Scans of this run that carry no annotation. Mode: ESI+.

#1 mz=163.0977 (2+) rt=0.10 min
54.034 (1000)
81.045 (733)
122.071 (709)
163.098 (553)
57.070 (297)
89.060 (276)
55.055 (117)
101.096 (53)
82.053 (48)
136.087 (43)

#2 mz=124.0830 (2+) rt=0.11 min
124.087 (1000)
83.060 (48)
83.056 (9)
81.045 (9)
91.623 (9)
133.795 (8)
75.541 (8)
121.720 (7)
84.163 (7)
77.678 (7)
114.467 (7)
59.856 (7)
72.347 (7)
79.243 (7)
94.441 (7)
62.608 (6)
60.529 (6)
50.332 (6)
78.020 (6)
53.461 (6)
75.565 (6)
50.586 (6)

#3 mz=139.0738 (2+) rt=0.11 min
98.047 (1000)
139.075 (257)
68.997 (158)
57.021 (158)
97.076 (155)
122.071 (128)
111.008 (128)
58.029 (101)
98.071 (99)
56.050 (76)
57.045 (70)
81.045 (50)
93.070 (50)
112.050 (47)
72.081 (46)
55.055 (46)
98.096 (42)
96.056 (40)

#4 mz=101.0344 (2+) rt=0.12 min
59.061 (1000)
57.070 (167)
60.045 (71)
101.035 (47)
55.055 (46)

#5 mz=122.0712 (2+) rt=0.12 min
122.071 (1000)
81.045 (130)
54.034 (78)
95.060 (62)
82.053 (62)
81.021 (19)
62.929 (11)
68.050 (11)
105.045 (7)
58.029 (7)
70.065 (7)

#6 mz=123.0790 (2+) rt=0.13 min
82.053 (1000)
123.079 (65)

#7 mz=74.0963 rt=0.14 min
74.096 (1000)
56.050 (7)

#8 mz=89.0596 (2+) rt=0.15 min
89.060 (1000)
72.044 (143)
91.622 (58)
91.178 (37)
71.068 (36)
94.892 (32)
58.029 (31)
102.019 (31)
103.779 (30)
101.026 (29)
96.722 (29)
78.209 (29)
52.581 (28)
59.509 (26)
63.080 (26)
55.808 (24)
59.656 (24)
56.674 (24)

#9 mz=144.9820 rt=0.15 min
121.966 (1000)
62.929 (121)
103.955 (43)

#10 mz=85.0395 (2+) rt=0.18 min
85.040 (1000)
68.050 (54)
58.065 (15)
57.045 (14)

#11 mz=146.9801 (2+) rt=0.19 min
123.964 (1000)
64.927 (120)
105.954 (46)

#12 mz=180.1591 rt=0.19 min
138.086 (1000)
139.098 (925)
97.076 (906)
163.098 (822)
138.102 (534)
135.911 (421)

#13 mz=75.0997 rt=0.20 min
75.100 (1000)
58.029 (36)
57.045 (12)

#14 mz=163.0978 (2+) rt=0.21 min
89.060 (1000)
57.070 (934)
163.098 (372)
55.054 (364)
54.034 (344)
81.045 (333)
122.071 (324)
101.096 (168)
107.070 (165)
173.549 (80)
99.483 (77)
102.899 (75)
166.276 (75)
120.383 (72)
77.314 (67)
126.429 (67)
71.299 (62)
104.661 (62)
83.085 (62)
99.438 (61)
96.446 (60)
63.138 (59)
50.210 (58)
56.969 (55)
51.172 (55)
57.190 (52)

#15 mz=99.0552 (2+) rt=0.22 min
99.055 (1000)
58.029 (214)
82.065 (194)
56.050 (190)
57.045 (171)
72.044 (131)
82.048 (112)
58.065 (102)
58.053 (47)
71.060 (21)
55.055 (20)
82.042 (19)
54.034 (17)
55.037 (16)
71.049 (15)
81.045 (14)
116.127 (12)
82.254 (12)
54.766 (11)
69.291 (11)
102.661 (11)
74.463 (10)
94.650 (10)
78.966 (10)
81.763 (10)
112.611 (10)
69.850 (10)
63.732 (10)
76.003 (9)
62.279 (9)

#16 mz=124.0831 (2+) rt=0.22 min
124.087 (1000)
83.060 (50)
83.056 (13)
83.024 (8)
82.053 (8)
81.045 (5)

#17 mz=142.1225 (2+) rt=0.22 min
57.070 (1000)
100.050 (776)
100.087 (541)
55.055 (512)
142.123 (360)
83.086 (178)
60.045 (152)
83.060 (141)
101.096 (121)
99.055 (48)
59.061 (43)

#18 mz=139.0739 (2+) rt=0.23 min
98.047 (1000)
68.997 (576)
111.008 (378)
139.075 (368)
97.076 (316)
98.071 (230)
93.070 (216)
57.021 (193)
95.085 (120)
111.080 (95)
97.065 (90)
121.101 (77)
56.050 (66)
98.096 (66)
58.029 (60)
122.071 (59)
55.054 (57)
81.045 (52)
85.051 (51)
57.045 (51)
115.391 (50)
124.712 (49)
62.466 (47)
111.092 (47)
153.313 (46)
137.114 (46)
116.520 (46)
67.201 (44)
70.065 (43)
126.362 (42)
72.081 (42)
115.896 (42)
64.043 (41)
107.487 (41)
69.626 (40)

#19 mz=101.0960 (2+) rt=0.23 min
59.061 (1000)
57.070 (423)
55.055 (119)
60.045 (100)

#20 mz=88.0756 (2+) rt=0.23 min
88.076 (1000)
70.065 (281)
72.998 (13)
60.045 (12)

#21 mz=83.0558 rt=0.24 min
56.050 (1000)
55.055 (394)

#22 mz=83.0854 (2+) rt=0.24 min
56.050 (1000)
55.055 (913)
83.086 (80)

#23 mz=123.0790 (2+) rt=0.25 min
82.053 (1000)
123.080 (80)

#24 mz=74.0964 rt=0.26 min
74.096 (1000)
74.060 (28)

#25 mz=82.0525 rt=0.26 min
82.053 (1000)
55.037 (701)
80.084 (348)

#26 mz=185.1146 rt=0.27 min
185.115 (1000)
107.086 (18)
69.070 (18)
114.091 (15)
72.081 (14)
143.056 (13)
59.061 (12)
67.054 (10)
126.111 (10)
53.052 (9)
83.086 (9)
66.006 (8)
59.024 (8)

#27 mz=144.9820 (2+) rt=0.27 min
121.966 (1000)
62.929 (125)

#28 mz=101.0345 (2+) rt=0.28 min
59.061 (1000)
57.070 (318)
60.045 (106)
101.035 (83)
55.055 (78)
56.050 (42)

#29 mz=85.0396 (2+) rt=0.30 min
85.040 (1000)
68.050 (21)
58.065 (9)
57.045 (6)

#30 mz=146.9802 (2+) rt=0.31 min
123.964 (1000)
64.927 (122)
105.954 (45)

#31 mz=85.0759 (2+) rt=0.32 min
85.076 (1000)
68.050 (281)
58.065 (124)

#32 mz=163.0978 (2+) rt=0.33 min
54.034 (1000)
81.045 (673)
122.071 (619)
163.098 (392)
57.070 (368)
89.060 (355)
55.055 (147)
101.096 (46)
107.070 (43)

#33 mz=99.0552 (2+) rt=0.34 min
99.055 (1000)
58.029 (284)
82.065 (248)
56.050 (235)
72.044 (195)
82.048 (191)
57.045 (185)
58.065 (135)
81.070 (43)
58.048 (42)
58.053 (41)
71.060 (40)
55.038 (38)
57.058 (28)
82.042 (25)
91.622 (22)
71.049 (21)
59.061 (13)
54.034 (13)

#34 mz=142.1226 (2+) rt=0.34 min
100.051 (1000)
57.070 (775)
100.087 (511)
55.055 (385)
142.123 (274)
83.085 (107)
83.060 (101)
60.045 (94)
101.096 (68)
112.087 (46)
56.050 (44)

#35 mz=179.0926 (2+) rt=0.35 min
137.082 (1000)
179.093 (226)
95.060 (187)
97.040 (182)
56.013 (136)
161.082 (43)
120.056 (40)

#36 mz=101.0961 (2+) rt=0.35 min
59.061 (1000)
57.070 (315)
60.045 (116)
55.055 (90)

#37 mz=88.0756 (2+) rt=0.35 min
88.076 (1000)
70.065 (275)
60.045 (16)
72.998 (15)

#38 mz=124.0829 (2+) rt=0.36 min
83.060 (1000)
83.056 (399)
83.024 (251)
82.053 (214)
81.045 (146)

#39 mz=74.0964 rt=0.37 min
74.096 (1000)
74.060 (11)

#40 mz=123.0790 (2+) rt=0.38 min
82.053 (1000)
123.080 (100)

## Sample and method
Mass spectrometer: Thermo Exactive Plus Orbitrap
This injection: run type: blank; method: HILIC, positive mode
Data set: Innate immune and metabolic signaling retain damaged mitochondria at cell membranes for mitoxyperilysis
